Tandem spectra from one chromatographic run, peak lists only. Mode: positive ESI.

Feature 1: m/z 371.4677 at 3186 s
129.142 (100), 147.196 (36), 241.210 (11), 259.255 (33), 355.146 (4)

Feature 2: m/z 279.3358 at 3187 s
149.133 (100), 173.209 (3), 187.054 (3), 191.022 (5), 201.140 (7), 205.118 (34), 215.142 (3), 219.144 (55), 223.266 (6), 243.134 (5), 260.996 (2)

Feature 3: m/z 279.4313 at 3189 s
149.133 (100), 191.238 (3), 197.086 (2), 201.135 (11), 205.114 (36), 215.170 (4), 219.137 (62)

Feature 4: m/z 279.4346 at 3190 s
149.113 (100), 191.072 (7), 200.991 (8), 201.210 (5), 205.133 (53), 215.180 (3), 219.133 (73), 233.180 (3)

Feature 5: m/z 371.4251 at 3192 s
129.167 (100), 147.161 (71), 223.247 (2), 241.300 (22), 245.305 (8), 259.229 (36), 314.304 (2), 355.153 (8)

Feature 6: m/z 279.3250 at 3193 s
149.151 (100), 179.179 (3), 201.156 (8), 205.082 (30), 215.250 (2), 217.170 (4), 219.175 (71), 223.212 (5), 243.162 (2), 258.086 (3)

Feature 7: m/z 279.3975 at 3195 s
149.122 (100), 167.164 (3), 173.117 (2), 201.103 (5), 205.127 (48), 219.130 (84), 223.272 (2), 243.166 (3), 261.110 (5)

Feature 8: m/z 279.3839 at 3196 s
149.107 (100), 167.054 (2), 201.085 (10), 205.136 (41), 219.127 (52), 261.274 (3)

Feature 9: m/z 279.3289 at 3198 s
145.179 (3), 149.086 (100), 173.179 (3), 197.180 (2), 201.098 (16), 205.109 (56), 216.961 (2), 219.147 (55), 223.190 (9), 241.899 (2), 243.159 (9), 261.179 (3)

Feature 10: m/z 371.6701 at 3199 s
131.023 (2), 147.185 (100), 163.117 (2), 241.260 (59), 259.282 (56), 273.179 (7), 293.366 (2), 312.023 (2), 315.242 (3), 354.402 (5), 355.172 (26)

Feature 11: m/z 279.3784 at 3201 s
149.141 (100), 177.140 (6), 201.177 (10), 205.124 (47), 219.145 (67), 220.242 (4), 223.091 (2), 243.199 (3), 261.127 (4)

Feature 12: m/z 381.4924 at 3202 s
145.155 (6), 153.148 (6), 163.123 (10), 165.060 (6), 169.201 (7), 173.123 (7), 175.211 (7), 181.155 (35), 187.196 (16), 197.176 (31), 199.215 (18), 205.157 (13), 215.236 (47), 219.140 (5), 225.137 (20), 229.233 (10), 233.223 (9), 243.144 (100), 247.187 (12), 261.187 (64), 275.169 (37), 293.186 (17)

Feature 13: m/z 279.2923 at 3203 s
149.104 (100), 201.071 (14), 205.137 (42), 215.203 (4), 219.095 (39), 223.079 (3)

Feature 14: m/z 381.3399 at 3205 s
145.171 (5), 157.191 (9), 161.151 (11), 163.128 (9), 169.212 (11), 171.219 (6), 179.130 (16), 181.160 (23), 187.165 (17), 197.195 (37), 199.241 (12), 201.196 (21), 205.230 (10), 215.202 (72), 217.098 (10), 225.158 (38), 233.165 (5), 243.172 (100), 247.183 (12), 261.159 (70), 275.110 (11), 293.228 (7)

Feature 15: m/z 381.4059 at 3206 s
163.186 (8), 167.157 (7), 171.197 (7), 173.172 (13), 179.130 (7), 181.104 (16), 197.166 (15), 199.225 (13), 201.245 (14), 205.130 (8), 215.221 (61), 219.134 (13), 225.191 (46), 233.261 (11), 243.179 (100), 257.134 (8), 261.217 (78), 275.217 (26), 279.138 (7), 293.273 (12), 321.975 (9), 346.211 (7)

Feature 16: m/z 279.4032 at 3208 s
149.109 (100), 167.127 (5), 191.180 (2), 201.133 (11), 205.067 (42), 219.074 (49), 223.058 (6), 243.254 (3), 261.246 (7)

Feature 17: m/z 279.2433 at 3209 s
149.097 (100), 190.981 (5), 201.202 (5), 204.211 (2), 205.157 (39), 215.222 (4), 219.135 (44), 261.200 (4)

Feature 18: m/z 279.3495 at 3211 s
149.130 (100), 191.059 (2), 201.114 (6), 205.144 (53), 219.137 (59), 243.151 (4), 261.183 (6)

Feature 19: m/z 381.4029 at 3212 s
135.113 (9), 159.145 (8), 161.211 (13), 163.138 (15), 173.168 (14), 179.187 (13), 181.150 (62), 187.214 (15), 197.157 (44), 199.213 (16), 201.171 (23), 205.156 (10), 215.182 (79), 217.183 (9), 225.175 (40), 243.175 (100), 257.210 (10), 261.190 (93), 275.228 (21), 279.158 (17), 293.186 (14), 334.974 (8)

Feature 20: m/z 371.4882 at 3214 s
111.153 (49), 129.168 (100), 147.173 (50), 241.211 (18), 259.305 (35), 355.111 (6)

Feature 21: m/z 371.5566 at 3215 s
147.179 (100), 241.205 (22), 259.214 (63), 309.335 (2), 353.341 (4), 354.312 (6), 355.213 (4), 356.266 (4)

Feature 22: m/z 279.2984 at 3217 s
149.142 (100), 197.179 (2), 201.125 (13), 205.161 (63), 215.255 (6), 219.101 (53), 223.223 (2), 229.148 (3), 261.267 (7)

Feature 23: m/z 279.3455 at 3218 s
149.124 (100), 191.025 (3), 201.130 (4), 205.102 (57), 215.148 (2), 219.147 (48), 223.077 (5), 243.080 (5), 247.243 (2)

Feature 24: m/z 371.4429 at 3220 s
147.166 (100), 241.226 (36), 259.284 (59), 329.898 (4), 354.309 (2), 355.105 (8)

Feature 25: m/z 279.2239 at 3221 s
149.153 (100), 201.136 (12), 205.137 (24), 215.211 (2), 219.186 (42), 223.117 (3)

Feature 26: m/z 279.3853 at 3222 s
149.154 (100), 201.180 (9), 205.127 (61), 219.161 (48), 223.250 (2), 233.096 (5), 244.242 (3), 261.193 (12)

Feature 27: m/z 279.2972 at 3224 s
149.126 (100), 152.117 (2), 201.110 (7), 205.121 (37), 219.123 (64), 243.117 (3)

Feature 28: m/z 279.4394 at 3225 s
149.142 (100), 167.043 (3), 191.212 (3), 201.051 (10), 205.110 (49), 209.211 (4), 219.159 (80), 223.193 (5), 261.176 (5)

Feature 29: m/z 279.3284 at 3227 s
149.138 (100), 201.120 (6), 205.126 (39), 215.210 (3), 219.146 (53), 223.273 (2), 243.242 (3), 261.261 (2)

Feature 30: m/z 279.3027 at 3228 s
149.119 (100), 167.117 (5), 187.054 (3), 191.190 (4), 197.083 (9), 201.138 (9), 205.113 (58), 219.157 (35), 221.096 (3), 243.180 (3), 249.181 (3), 261.179 (5)

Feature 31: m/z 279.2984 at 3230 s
149.120 (100), 163.179 (2), 190.900 (3), 191.170 (4), 197.054 (4), 201.147 (18), 205.146 (71), 219.131 (77), 223.220 (5), 247.179 (3), 261.293 (6)

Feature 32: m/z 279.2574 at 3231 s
149.157 (100), 167.117 (4), 197.242 (2), 201.197 (3), 205.137 (50), 215.092 (4), 219.203 (24), 223.089 (4)

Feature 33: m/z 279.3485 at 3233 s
149.097 (100), 187.242 (2), 191.093 (8), 201.159 (12), 205.179 (40), 219.156 (31), 223.207 (2), 243.126 (2), 260.961 (4)

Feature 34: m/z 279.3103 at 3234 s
149.135 (100), 191.109 (8), 201.036 (4), 205.072 (43), 219.117 (50)

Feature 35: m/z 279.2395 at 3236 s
149.101 (100), 191.095 (8), 201.105 (6), 205.100 (26), 219.211 (39), 233.086 (2), 243.282 (3), 261.240 (4)

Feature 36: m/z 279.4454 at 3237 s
149.138 (100), 167.166 (4), 201.200 (9), 205.133 (38), 219.106 (42), 223.145 (5), 243.273 (2)

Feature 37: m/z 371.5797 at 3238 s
129.173 (100), 147.187 (57), 223.270 (3), 227.086 (3), 240.990 (4), 241.221 (19), 259.222 (30), 330.898 (2), 354.379 (6), 355.205 (5)

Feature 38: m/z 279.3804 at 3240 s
149.130 (100), 201.172 (9), 205.107 (30), 215.168 (8), 219.147 (53), 223.183 (2), 243.076 (4), 261.107 (2)

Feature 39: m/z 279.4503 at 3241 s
149.117 (100), 167.140 (3), 201.128 (5), 205.119 (45), 215.227 (6), 219.165 (61), 223.172 (12)

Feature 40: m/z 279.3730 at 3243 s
149.103 (100), 161.086 (3), 191.084 (5), 201.111 (8), 205.135 (49), 219.107 (42), 220.148 (2), 223.184 (2)

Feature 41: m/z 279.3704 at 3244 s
149.140 (100), 153.180 (3), 191.037 (2), 201.149 (8), 204.189 (3), 205.163 (53), 219.126 (64), 223.149 (4), 238.148 (3), 255.961 (2), 261.258 (6)

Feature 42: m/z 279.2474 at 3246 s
149.123 (100), 189.211 (2), 197.211 (3), 201.109 (11), 205.130 (49), 215.104 (7), 219.151 (68), 223.273 (3), 235.117 (2)

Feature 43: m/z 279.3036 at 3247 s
135.179 (3), 149.104 (100), 171.211 (4), 191.179 (2), 201.136 (7), 205.170 (22), 215.171 (4), 219.133 (50), 223.195 (3), 233.179 (3), 243.058 (2), 251.085 (2)

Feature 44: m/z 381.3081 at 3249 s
142.109 (9), 163.173 (18), 171.168 (18), 173.224 (14), 181.166 (24), 187.197 (17), 197.233 (37), 199.196 (25), 201.075 (28), 205.152 (21), 215.192 (75), 217.202 (14), 225.182 (31), 229.165 (11), 233.198 (16), 243.180 (100), 247.207 (22), 257.233 (12), 261.143 (80), 275.190 (25), 279.138 (14), 293.192 (16)

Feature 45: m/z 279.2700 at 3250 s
141.179 (3), 149.122 (100), 167.194 (3), 201.083 (9), 205.138 (35), 219.131 (54), 223.153 (5), 261.221 (2)

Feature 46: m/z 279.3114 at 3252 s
149.125 (100), 167.055 (2), 201.168 (5), 205.159 (27), 215.148 (3), 219.109 (40), 223.039 (2), 243.242 (2)

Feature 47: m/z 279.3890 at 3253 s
149.136 (100), 171.898 (2), 201.091 (6), 203.148 (2), 203.992 (5), 205.158 (53), 215.273 (2), 219.139 (79), 223.130 (7), 243.242 (3), 261.233 (2)

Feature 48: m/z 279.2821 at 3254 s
149.117 (100), 167.176 (4), 191.224 (3), 201.150 (10), 204.769 (7), 205.109 (42), 215.196 (3), 219.055 (46), 219.262 (3)

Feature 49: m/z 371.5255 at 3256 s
129.163 (100), 143.182 (3), 147.150 (48), 241.225 (21), 259.287 (53), 355.218 (7)

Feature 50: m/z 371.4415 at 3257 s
147.187 (100), 187.242 (7), 240.997 (6), 241.277 (26), 259.248 (59), 314.305 (7), 355.052 (8)

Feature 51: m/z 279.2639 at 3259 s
149.143 (100), 201.144 (5), 205.124 (51), 215.164 (4), 219.101 (42), 222.980 (3), 230.242 (3), 242.898 (3)

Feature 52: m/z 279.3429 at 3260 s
149.102 (100), 167.065 (3), 201.062 (4), 204.874 (6), 205.142 (27), 219.122 (40), 223.126 (3), 263.211 (3)

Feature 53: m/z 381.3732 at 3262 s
149.104 (8), 161.135 (11), 163.206 (12), 165.145 (9), 171.176 (17), 173.181 (8), 179.190 (20), 181.220 (26), 187.140 (19), 189.146 (8), 197.154 (21), 199.167 (29), 201.206 (14), 215.220 (75), 217.163 (8), 225.167 (47), 233.157 (17), 243.154 (100), 247.162 (20), 261.222 (60), 275.207 (30), 363.280 (8)

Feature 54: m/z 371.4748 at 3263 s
129.168 (100), 147.189 (43), 180.179 (2), 182.054 (3), 241.268 (22), 259.225 (22), 269.086 (2), 285.142 (4), 347.867 (3), 354.242 (2), 355.060 (6)

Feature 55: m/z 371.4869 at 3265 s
147.135 (100), 219.273 (3), 241.280 (54), 258.940 (4), 259.304 (38), 352.715 (5), 355.093 (8), 355.324 (2)

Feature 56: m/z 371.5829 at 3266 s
129.171 (100), 147.149 (53), 157.148 (2), 223.056 (3), 240.937 (4), 241.233 (14), 259.260 (34), 283.242 (3), 355.176 (5)

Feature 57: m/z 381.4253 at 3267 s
143.117 (10), 163.116 (13), 169.176 (26), 171.211 (12), 173.144 (27), 179.072 (13), 181.235 (13), 187.182 (22), 197.153 (37), 199.225 (16), 201.167 (38), 203.139 (29), 215.178 (83), 217.148 (14), 219.221 (14), 225.156 (60), 233.217 (29), 243.188 (97), 257.284 (16), 261.201 (100), 275.178 (24), 293.198 (12)

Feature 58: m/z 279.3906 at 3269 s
149.125 (100), 204.148 (3), 205.136 (49), 215.218 (4), 219.135 (41), 223.148 (3), 251.180 (2), 261.251 (7)

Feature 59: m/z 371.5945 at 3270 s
147.905 (2), 177.179 (4), 205.242 (5), 241.236 (26), 259.252 (100), 266.180 (3), 311.867 (7), 354.281 (11), 355.103 (8), 356.203 (4)

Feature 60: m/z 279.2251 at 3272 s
149.128 (100), 167.117 (3), 187.132 (3), 201.023 (3), 205.130 (29), 219.160 (25), 243.242 (3)

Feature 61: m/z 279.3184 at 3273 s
149.136 (100), 165.210 (2), 201.055 (9), 205.159 (53), 219.121 (75), 223.139 (4), 261.305 (2)

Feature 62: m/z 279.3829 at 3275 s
149.112 (100), 189.180 (3), 201.087 (21), 205.101 (42), 209.179 (2), 219.159 (52), 237.992 (3), 243.061 (3), 243.256 (2), 261.155 (6)

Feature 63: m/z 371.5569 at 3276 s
129.168 (100), 143.172 (4), 147.154 (74), 240.848 (2), 241.234 (24), 259.244 (34), 329.961 (3), 354.246 (10), 355.197 (6)

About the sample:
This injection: method: positive mode, ion trap; run type: blank
Study: C.lacinia e T. diversifolia
Tags: LC-MS, Chlosyne lacinia, Tithonia diversifolia
